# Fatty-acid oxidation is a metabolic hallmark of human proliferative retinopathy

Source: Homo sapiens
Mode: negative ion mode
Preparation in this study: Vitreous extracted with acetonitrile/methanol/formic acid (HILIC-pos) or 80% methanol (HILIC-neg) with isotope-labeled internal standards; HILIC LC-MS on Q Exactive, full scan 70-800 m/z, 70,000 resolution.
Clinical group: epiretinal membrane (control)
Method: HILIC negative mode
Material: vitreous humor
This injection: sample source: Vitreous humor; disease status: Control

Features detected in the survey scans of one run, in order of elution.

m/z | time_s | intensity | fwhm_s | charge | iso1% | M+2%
213.075 | 582 | 1.6e5 | 5 | - | - | -
143.743 | 582 | 1.4e5 | 259 | - | - | -
131.035 | 582 | 2.2e5 | 10 | - | - | -
89.024 | 583 | 1.4e6 | 4 | - | - | -
111.009 | 583 | 6.9e5 | 2 | - | - | -
76.970 | 584 | 1.7e6 | 3 | - | - | -
155.947 | 585 | 8.8e5 | 10 | - | - | -
116.929 | 585 | 5.4e5 | 14 | - | - | -
142.020 | 585 | 2.7e5 | 3 | - | - | -
89.024 | 586 | 1.4e6 | 3 | - | - | -
129.019 | 586 | 4.2e5 | 6 | - | - | -
147.030 | 586 | 1.6e5 | 6 | - | - | -
258.390 | 586 | 1.6e5 | 4 | - | - | -
173.963 | 586 | 1.4e5 | 2 | - | - | -
87.009 | 586 | 4.2e5 | 6 | - | - | -
85.029 | 587 | 2.1e5 | 5 | - | - | -
95.980 | 587 | 5.0e5 | 6 | - | - | -
193.024 | 587 | 3.8e5 | 6 | - | - | -
173.961 | 588 | 1.8e5 | 18 | - | - | -
76.970 | 588 | 1.6e6 | 2 | - | - | -
105.019 | 589 | 5.4e5 | 1 | - | - | -
111.009 | 590 | 1.6e6 | 3 | - | - | -
89.024 | 590 | 1.4e6 | 3 | - | - | -
95.980 | 591 | 5.1e5 | 4 | - | - | -
212.065 | 591 | 2.1e5 | 39 | - | - | -
136.991 | 592 | 3.8e5 | 6 | - | - | -
142.020 | 592 | 3.2e5 | 5 | - | - | -
241.051 | 592 | 1.8e5 | 9 | - | - | -
175.037 | 592 | 1.5e5 | 4 | - | - | -
187.046 | 592 | 1.5e5 | 7 | - | - | -
105.019 | 592 | 5.5e5 | 3 | - | - | -
172.951 | 592 | 4.3e5 | 9 | - | - | -
175.035 | 592 | 1.4e5 | 19 | - | - | -
117.019 | 593 | 5.3e5 | 50 | - | - | -
119.017 | 593 | 4.4e5 | 88 | - | - | -
103.004 | 593 | 1.6e5 | 50 | - | - | -
133.014 | 593 | 1.4e5 | 15 | - | - | -
271.031 | 593 | 1.3e5 | 39 | - | - | -
89.024 | 594 | 1.4e6 | 4 | 1 | 4 | -
155.947 | 595 | 8.9e5 | 5 | - | - | -
105.019 | 595 | 5.7e5 | 8 | - | - | -
95.980 | 595 | 5.1e5 | 3 | - | - | -
214.969 | 595 | 2.6e5 | 130 | - | - | -
213.075 | 595 | 1.5e5 | 19 | - | - | -
175.036 | 596 | 1.4e5 | 5 | - | - | -
129.019 | 596 | 3.6e5 | 2 | - | - | -
172.951 | 597 | 4.2e5 | 4 | - | - | -
142.020 | 597 | 2.6e5 | 4 | - | - | -
76.970 | 597 | 1.7e6 | 2 | - | - | -
115.004 | 597 | 3.4e5 | 23 | - | - | -
127.001 | 597 | 2.9e5 | 23 | - | - | -
172.951 | 598 | 4.0e5 | 3 | - | - | -
76.970 | 599 | 1.5e6 | 1 | - | - | -
89.024 | 599 | 1.6e6 | 5 | - | - | -
111.009 | 600 | 5.2e5 | 2 | - | - | -
155.947 | 600 | 8.6e5 | 6 | - | - | -
76.970 | 600 | 1.6e6 | 2 | - | - | -
89.024 | 601 | 1.6e6 | 1 | - | - | -
85.029 | 601 | 1.4e6 | 2 | 1 | 5 | -
85.029 | 602 | 1.3e6 | 2 | - | - | -
89.024 | 602 | 1.5e6 | 2 | - | - | -
76.970 | 602 | 1.3e6 | 2 | - | - | -
76.970 | 603 | 1.6e6 | 1 | - | - | -
105.019 | 603 | 5.4e5 | 48 | - | - | -
258.390 | 603 | 1.9e5 | 4 | - | - | -
76.970 | 603 | 1.6e6 | 3 | - | - | -
85.029 | 603 | 8.4e5 | 2 | - | - | -
89.024 | 604 | 1.5e6 | 5 | - | - | -
116.072 | 605 | 1.4e5 | 7 | - | - | -
155.947 | 605 | 8.7e5 | 3 | - | - | -
115.004 | 605 | 2.8e5 | 72 | - | - | -
95.980 | 605 | 4.3e5 | 11 | - | - | -
133.014 | 606 | 1.7e5 | 28 | - | - | -
155.947 | 606 | 8.6e5 | 2 | - | - | -
172.950 | 606 | 4.8e5 | 10 | - | - | -
116.929 | 606 | 4.7e5 | 6 | - | - | -
202.988 | 606 | 2.4e5 | 171 | - | - | -
175.037 | 606 | 1.5e5 | 1 | - | - | -
76.970 | 607 | 1.6e6 | 2 | - | - | -
172.970 | 608 | 1.4e5 | 2 | - | - | -
155.947 | 608 | 9.6e5 | 2 | - | - | -
173.961 | 608 | 2.3e5 | 22 | - | - | -
76.970 | 608 | 1.6e6 | 1 | - | - | -
116.929 | 608 | 4.9e5 | 3 | - | - | -
142.020 | 608 | 2.4e5 | 11 | - | - | -
138.020 | 609 | 1.4e5 | 4 | - | - | -
175.035 | 609 | 1.4e5 | 6 | - | - | -
89.024 | 609 | 1.5e6 | 2 | - | - | -
76.970 | 610 | 1.6e6 | 3 | - | - | -
121.030 | 610 | 4.0e5 | 75 | - | - | -
233.978 | 610 | 3.1e5 | 336 | 1 | 22 | -
156.944 | 611 | 6.2e5 | 34 | - | - | -
95.980 | 611 | 4.4e5 | 9 | - | - | -
136.991 | 611 | 4.0e5 | 16 | - | - | -
173.962 | 611 | 1.6e5 | 1 | - | - | -
76.970 | 612 | 1.5e6 | 2 | - | - | -
155.947 | 612 | 9.3e5 | 10 | - | - | -
136.991 | 613 | 3.7e5 | 1 | - | - | -
89.024 | 613 | 1.5e6 | 4 | - | - | -
311.039 | 615 | 6.4e5 | 12 | 1 | 12 | -
172.951 | 615 | 4.8e5 | 10 | - | - | -
266.046 | 615 | 2.8e5 | 12 | - | - | -
136.991 | 615 | 3.5e5 | 2 | - | - | -
76.970 | 616 | 1.5e6 | 3 | - | - | -
116.929 | 616 | 4.5e5 | 4 | - | - | -
156.944 | 617 | 5.7e5 | 3 | - | - | -
76.970 | 617 | 1.5e6 | 2 | - | - | -
172.951 | 618 | 5.4e5 | 6 | - | - | -
142.020 | 618 | 2.3e5 | 7 | - | - | -
127.001 | 619 | 2.9e5 | 51 | - | - | -
76.970 | 619 | 1.7e6 | 3 | - | - | -
156.944 | 619 | 5.8e5 | 6 | - | - | -
89.024 | 620 | 1.5e6 | 5 | - | - | -
172.951 | 620 | 4.9e5 | 6 | - | - | -
155.947 | 620 | 9.7e5 | 9 | - | - | -
142.020 | 620 | 2.7e5 | 4 | - | - | -
116.072 | 620 | 1.8e5 | 44 | - | - | -
136.991 | 621 | 3.5e5 | 2 | - | - | -
175.035 | 623 | 1.3e5 | 6 | - | - | -
89.024 | 623 | 1.3e6 | 2 | - | - | -
156.952 | 623 | 1.4e5 | 53 | - | - | -
132.996 | 623 | 2.2e5 | 41 | - | - | -
116.929 | 624 | 4.5e5 | 11 | - | - | -
136.991 | 624 | 3.4e5 | 2 | - | - | -
173.961 | 624 | 2.1e5 | 14 | - | - | -
172.951 | 624 | 4.9e5 | 7 | - | - | -
76.970 | 626 | 1.4e6 | 2 | - | - | -
136.991 | 628 | 4.0e5 | 6 | - | - | -
172.952 | 628 | 4.6e5 | 3 | - | - | -
89.024 | 629 | 1.4e6 | 2 | - | - | -
76.970 | 631 | 1.6e6 | 2 | - | - | -
172.970 | 631 | 1.6e5 | 2 | - | - | -
155.947 | 631 | 9.1e5 | 2 | - | - | -
95.980 | 632 | 4.7e5 | 16 | - | - | -
136.991 | 632 | 3.7e5 | 4 | - | - | -
172.950 | 632 | 5.2e5 | 11 | - | - | -
212.084 | 632 | 2.0e5 | 49 | - | - | -
184.715 | 633 | 1.4e5 | 4 | - | - | -
95.980 | 633 | 5.1e5 | 5 | - | - | -
116.929 | 633 | 4.5e5 | 12 | - | - | -
138.020 | 633 | 1.6e5 | 23 | - | - | -
89.024 | 634 | 1.5e6 | 4 | - | - | -
155.947 | 635 | 9.3e5 | 4 | - | - | -
136.991 | 635 | 4.0e5 | 4 | - | - | -
175.035 | 635 | 1.4e5 | 14 | - | - | -
103.004 | 635 | 1.3e5 | 21 | - | - | -
212.065 | 636 | 1.9e5 | 26 | - | - | -
76.970 | 636 | 1.8e6 | 5 | - | - | -
172.951 | 636 | 4.7e5 | 11 | - | - | -
94.979 | 636 | 1.5e5 | 2 | - | - | -
155.947 | 637 | 8.7e5 | 2 | - | - | -
325.019 | 637 | 1.5e5 | 55 | - | - | -
156.944 | 638 | 6.1e5 | 10 | - | - | -
138.020 | 638 | 1.7e5 | 12 | - | - | -
155.947 | 640 | 8.8e5 | 2 | - | - | -
212.088 | 640 | 1.4e5 | 4 | - | - | -
89.024 | 641 | 1.2e6 | 1 | 1 | 6 | -
172.970 | 641 | 1.4e5 | 3 | - | - | -
142.020 | 641 | 2.7e5 | 48 | - | - | -
271.031 | 641 | 1.4e5 | 29 | - | - | -
172.950 | 641 | 5.1e5 | 11 | - | - | -
89.024 | 642 | 1.2e6 | 2 | - | - | -
328.047 | 642 | 8.7e5 | 7 | 1 | 16 | -
76.970 | 642 | 1.6e6 | 1 | - | - | -
155.947 | 643 | 9.6e5 | 6 | - | - | -
136.991 | 643 | 3.9e5 | 20 | - | - | -
119.530 | 643 | 1.6e5 | 6 | - | - | -
89.024 | 643 | 1.3e6 | 2 | - | - | -
213.075 | 644 | 1.4e5 | 14 | - | - | -
89.024 | 644 | 1.2e6 | 3 | - | - | -
172.952 | 644 | 3.9e5 | 4 | - | - | -
116.929 | 645 | 4.1e5 | 6 | - | - | -
94.979 | 645 | 1.7e5 | 2 | - | - | -
76.970 | 646 | 1.7e6 | 1 | - | - | -
156.944 | 649 | 5.8e5 | 8 | - | - | -
155.947 | 649 | 9.5e5 | 7 | - | - | -
120.022 | 649 | 2.8e5 | 20 | - | - | -
133.014 | 649 | 1.6e5 | 2 | - | - | -
95.980 | 649 | 4.9e5 | 4 | - | - | -
116.929 | 650 | 4.0e5 | 4 | - | - | -
172.951 | 650 | 4.6e5 | 10 | - | - | -
213.075 | 650 | 1.4e5 | 7 | - | - | -
344.050 | 651 | 6.6e5 | 7 | 1 | 15 | -
299.056 | 651 | 1.4e5 | 6 | - | - | -
103.004 | 651 | 1.4e5 | 12 | - | - | -
89.024 | 651 | 1.4e6 | 4 | - | - | -
138.020 | 652 | 1.7e5 | 16 | - | - | -
120.022 | 653 | 2.5e5 | 3 | - | - | -
76.970 | 654 | 1.7e6 | 2 | - | - | -
328.047 | 654 | 6.0e5 | 7 | 1 | 19 | -
155.947 | 655 | 9.3e5 | 3 | - | - | -
116.929 | 655 | 4.3e5 | 17 | - | - | -
95.980 | 655 | 5.4e5 | 14 | - | - | -
76.970 | 655 | 1.8e6 | 4 | - | - | -
376.046 | 655 | 1.4e5 | 2 | - | - | -
172.951 | 656 | 4.4e5 | 4 | - | - | -
165.051 | 657 | 1.4e5 | 14 | - | - | -
76.970 | 658 | 1.6e6 | 3 | - | - | -
89.024 | 659 | 1.1e6 | 2 | - | - | -
77.970 | 660 | 1.3e5 | 43 | - | - | -
89.024 | 660 | 1.1e6 | 2 | 1 | 5 | -
172.950 | 661 | 4.7e5 | 9 | - | - | -
136.991 | 662 | 3.9e5 | 9 | - | - | -
116.072 | 662 | 1.4e5 | 13 | - | - | -
89.024 | 662 | 1.1e6 | 2 | - | - | -
89.024 | 663 | 1.2e6 | 1 | - | - | -
173.961 | 663 | 2.4e5 | 51 | - | - | -
76.970 | 664 | 1.7e6 | 2 | - | - | -
212.085 | 665 | 2.1e5 | 59 | - | - | -
156.944 | 665 | 5.7e5 | 12 | - | - | -
172.951 | 665 | 5.1e5 | 4 | - | - | -
294.943 | 665 | 2.9e5 | 246 | - | - | -
212.065 | 665 | 2.0e5 | 25 | - | - | -
249.038 | 666 | 1.5e5 | 91 | - | - | -
213.075 | 666 | 1.5e5 | 6 | - | - | -
76.970 | 667 | 1.7e6 | 2 | - | - | -
120.022 | 667 | 2.2e5 | 10 | - | - | -
156.944 | 668 | 5.4e5 | 1 | - | - | -
172.951 | 668 | 4.9e5 | 8 | - | - | -
89.024 | 668 | 1.2e6 | 5 | - | - | -
116.929 | 668 | 4.0e5 | 2 | - | - | -
235.921 | 671 | 2.2e5 | 194 | - | - | -
155.947 | 671 | 9.6e5 | 16 | - | - | -
218.963 | 671 | 2.3e5 | 213 | - | - | -
76.970 | 671 | 1.7e6 | 3 | - | - | -
172.951 | 672 | 4.9e5 | 6 | - | - | -
250.361 | 672 | 1.4e5 | 2 | - | - | -
76.970 | 673 | 1.8e6 | 2 | - | - | -
89.024 | 673 | 1.1e6 | 3 | - | - | -
116.929 | 673 | 3.9e5 | 7 | - | - | -
155.947 | 674 | 8.6e5 | 3 | - | - | -
136.991 | 674 | 4.3e5 | 13 | - | - | -
244.357 | 674 | 1.4e5 | 4 | - | - | -
89.024 | 675 | 1.2e6 | 4 | - | - | -
120.022 | 676 | 3.0e5 | 22 | - | - | -
172.950 | 676 | 4.7e5 | 6 | - | - | -
184.715 | 676 | 1.8e5 | 4 | - | - | -
76.970 | 677 | 1.7e6 | 2 | - | - | -
156.944 | 677 | 6.2e5 | 17 | - | - | -
95.980 | 677 | 5.4e5 | 7 | - | - | -
155.947 | 677 | 8.2e5 | 2 | - | - | -
155.947 | 679 | 8.3e5 | 2 | - | - | -
116.929 | 679 | 3.6e5 | 5 | - | - | -
172.964 | 680 | 4.9e5 | 48 | - | - | -
172.950 | 680 | 4.8e5 | 7 | - | - | -
76.970 | 681 | 1.7e6 | 5 | - | - | -
212.065 | 682 | 1.9e5 | 15 | - | - | -
116.072 | 682 | 1.4e5 | 40 | - | - | -
76.970 | 682 | 1.7e6 | 2 | - | - | -
89.024 | 682 | 1.1e6 | 5 | - | - | -
155.947 | 682 | 9.0e5 | 3 | - | - | -
176.043 | 682 | 6.6e5 | 138 | - | - | -
136.991 | 682 | 4.0e5 | 3 | - | - | -
132.996 | 682 | 2.1e5 | 89 | - | - | -
244.357 | 682 | 1.5e5 | 3 | - | - | -
89.024 | 685 | 1.1e6 | 2 | - | - | -
119.017 | 685 | 3.3e5 | 74 | - | - | -
89.024 | 686 | 1.1e6 | 2 | - | - | -
116.929 | 686 | 4.0e5 | 5 | - | - | -
172.951 | 687 | 5.4e5 | 7 | - | - | -
76.970 | 687 | 1.8e6 | 2 | - | - | -
89.024 | 687 | 1.1e6 | 3 | - | - | -
95.980 | 687 | 5.8e5 | 9 | - | - | -
140.986 | 687 | 1.8e5 | 69 | - | - | -
95.980 | 688 | 4.8e5 | 3 | - | - | -
273.388 | 688 | 2.3e5 | 2 | - | - | -
155.947 | 689 | 8.3e5 | 8 | - | - | -
89.024 | 690 | 1.1e6 | 2 | - | - | -
76.970 | 691 | 1.6e6 | 3 | - | - | -
156.945 | 691 | 5.4e5 | 2 | - | - | -
89.024 | 692 | 9.8e5 | 2 | - | - | -
212.065 | 692 | 1.6e5 | 10 | - | - | -
76.970 | 692 | 1.6e6 | 1 | - | - | -
172.951 | 692 | 4.6e5 | 8 | - | - | -
156.944 | 692 | 5.2e5 | 2 | - | - | -
121.030 | 692 | 3.0e5 | 26 | - | - | -
89.024 | 694 | 1.0e6 | 3 | - | - | -
164.012 | 695 | 1.8e5 | 16 | - | - | -
136.991 | 695 | 4.2e5 | 24 | - | - | -
172.951 | 696 | 4.6e5 | 6 | - | - | -
212.065 | 696 | 1.8e5 | 27 | - | - | -
89.024 | 697 | 1.1e6 | 1 | - | - | -
120.022 | 698 | 3.0e5 | 8 | - | - | -
286.912 | 698 | 2.6e5 | 150 | - | - | -
172.951 | 700 | 4.6e5 | 8 | - | - | -
120.022 | 700 | 2.9e5 | 1 | - | - | -
155.947 | 700 | 9.0e5 | 7 | - | - | -
156.944 | 700 | 6.0e5 | 9 | - | - | -
293.945 | 700 | 4.0e5 | 258 | - | - | -
116.929 | 700 | 3.9e5 | 19 | - | - | -
96.978 | 700 | 3.6e5 | 130 | - | - | -
172.951 | 701 | 4.3e5 | 7 | - | - | -
212.085 | 701 | 1.9e5 | 39 | - | - | -
89.024 | 701 | 1.1e6 | 7 | - | - | -
95.980 | 703 | 4.7e5 | 6 | - | - | -
155.947 | 703 | 8.3e5 | 1 | - | - | -
76.970 | 704 | 1.7e6 | 2 | - | - | -
89.024 | 704 | 1.1e6 | 2 | - | - | -
213.075 | 705 | 1.4e5 | 7 | - | - | -
76.970 | 706 | 1.7e6 | 1 | - | - | -
155.947 | 706 | 7.8e5 | 3 | - | - | -
172.951 | 706 | 4.8e5 | 9 | - | - | -
156.944 | 707 | 5.2e5 | 7 | - | - | -
89.024 | 707 | 9.9e5 | 2 | - | - | -
76.970 | 708 | 1.7e6 | 2 | - | - | -
89.024 | 708 | 1.0e6 | 2 | - | - | -
155.947 | 708 | 8.0e5 | 3 | - | - | -
136.991 | 710 | 3.5e5 | 3 | - | - | -
76.970 | 711 | 1.6e6 | 2 | - | - | -
89.024 | 711 | 1.2e6 | 2 | - | - | -
76.970 | 711 | 1.7e6 | 2 | - | - | -
285.040 | 711 | 1.5e5 | 9 | - | - | -
509.813 | 711 | 1.4e5 | 29 | - | - | -
155.947 | 712 | 7.9e5 | 1 | - | - | -
121.030 | 713 | 2.7e5 | 65 | - | - | -
89.024 | 713 | 1.1e6 | 4 | - | - | -
76.970 | 713 | 1.7e6 | 1 | - | - | -
212.085 | 714 | 1.6e5 | 25 | - | - | -
76.970 | 715 | 1.7e6 | 5 | - | - | -
172.951 | 715 | 4.6e5 | 9 | - | - | -
232.934 | 715 | 1.3e5 | 19 | - | - | -
136.991 | 716 | 3.7e5 | 6 | - | - | -
89.024 | 716 | 1.1e6 | 1 | - | - | -
172.950 | 716 | 4.1e5 | 3 | - | - | -
432.833 | 717 | 2.1e5 | 127 | - | - | -
95.980 | 717 | 4.5e5 | 2 | - | - | -
120.022 | 717 | 2.9e5 | 18 | - | - | -
120.022 | 719 | 3.1e5 | 7 | - | - | -
313.898 | 720 | 1.6e5 | 72 | - | - | -
136.991 | 721 | 4.3e5 | 9 | - | - | -
390.965 | 721 | 3.4e5 | 161 | - | - | -
210.932 | 721 | 1.9e5 | 110 | - | - | -
117.019 | 721 | 1.7e5 | 19 | - | - | -
89.024 | 721 | 1.2e6 | 6 | - | - | -
76.970 | 724 | 1.4e6 | 1 | - | - | -
165.051 | 724 | 6.2e5 | 6 | - | - | -
95.980 | 724 | 5.0e5 | 9 | - | - | -
172.950 | 725 | 4.7e5 | 10 | - | - | -
212.065 | 725 | 1.7e5 | 11 | - | - | -
89.024 | 725 | 1.1e6 | 4 | - | - | -
331.998 | 725 | 1.6e5 | 67 | - | - | -
187.046 | 726 | 1.1e6 | 13 | - | - | -
155.947 | 726 | 8.3e5 | 5 | - | - | -
165.051 | 726 | 6.3e5 | 6 | - | - | -
172.951 | 726 | 4.3e5 | 9 | - | - | -
209.041 | 727 | 1.5e6 | 14 | 2 | 24 | -
172.967 | 727 | 4.4e5 | 1 | - | - | -
136.991 | 727 | 4.4e5 | 4 | - | - | -
187.548 | 727 | 3.2e5 | 11 | - | - | -
212.086 | 727 | 1.7e5 | 12 | - | - | -
294.889 | 727 | 8.5e5 | 195 | - | - | -
165.553 | 727 | 1.8e5 | 7 | - | - | -
76.970 | 727 | 1.5e6 | 1 | - | - | -
372.866 | 727 | 6.1e5 | 162 | - | - | -
89.024 | 728 | 1.1e6 | 2 | - | - | -
117.019 | 728 | 1.4e5 | 13 | - | - | -
76.970 | 729 | 1.6e6 | 2 | - | - | -
115.004 | 729 | 1.5e5 | 10 | - | - | -
89.024 | 730 | 1.0e6 | 2 | - | - | -
76.970 | 732 | 1.7e6 | 5 | - | - | -
95.980 | 732 | 4.9e5 | 5 | - | - | -
136.991 | 732 | 3.8e5 | 6 | - | - | -
212.085 | 732 | 1.5e5 | 4 | - | - | -
172.951 | 733 | 4.1e5 | 9 | - | - | -
89.024 | 735 | 1.0e6 | 3 | - | - | -
430.836 | 735 | 8.6e5 | 153 | - | - | -
116.929 | 735 | 3.4e5 | 12 | - | - | -
336.899 | 735 | 3.4e5 | 142 | - | - | -
120.022 | 735 | 3.1e5 | 15 | - | - | -
76.970 | 735 | 1.7e6 | 3 | - | - | -
156.944 | 735 | 5.3e5 | 27 | - | - | -
89.024 | 736 | 1.1e6 | 7 | - | - | -
490.802 | 736 | 2.6e5 | 133 | - | - | -
172.950 | 737 | 4.3e5 | 8 | - | - | -
448.847 | 737 | 2.5e5 | 130 | - | - | -
314.929 | 737 | 1.6e5 | 12 | - | - | -
95.980 | 737 | 5.1e5 | 8 | - | - | -
76.970 | 738 | 1.6e6 | 3 | - | - | -
353.858 | 738 | 1.9e5 | 28 | - | - | -
155.947 | 738 | 7.8e5 | 2 | - | - | -
116.929 | 738 | 3.6e5 | 5 | - | - | -
431.836 | 738 | 3.1e5 | 141 | - | - | -
508.813 | 739 | 3.5e5 | 143 | - | - | -
136.991 | 739 | 3.9e5 | 6 | - | - | -
172.970 | 739 | 1.4e5 | 3 | - | - | -
311.902 | 740 | 1.3e6 | 196 | - | - | -
371.869 | 740 | 8.2e5 | 162 | - | - | -
155.947 | 741 | 7.4e5 | 3 | - | - | -
364.562 | 741 | 1.4e5 | 3 | - | - | -
76.970 | 742 | 1.6e6 | 3 | - | - | -
208.935 | 742 | 4.9e5 | 142 | - | - | -
120.022 | 742 | 3.0e5 | 3 | - | - | -
312.899 | 742 | 8.3e5 | 190 | - | - | -
172.950 | 742 | 4.5e5 | 10 | - | - | -
136.991 | 742 | 4.1e5 | 16 | - | - | -
155.947 | 743 | 7.2e5 | 3 | - | - | -
288.909 | 743 | 1.4e5 | 58 | - | - | -
412.825 | 743 | 2.6e5 | 135 | - | - | -
250.361 | 743 | 2.1e5 | 3 | - | - | -
293.891 | 744 | 1.4e6 | 194 | - | - | -
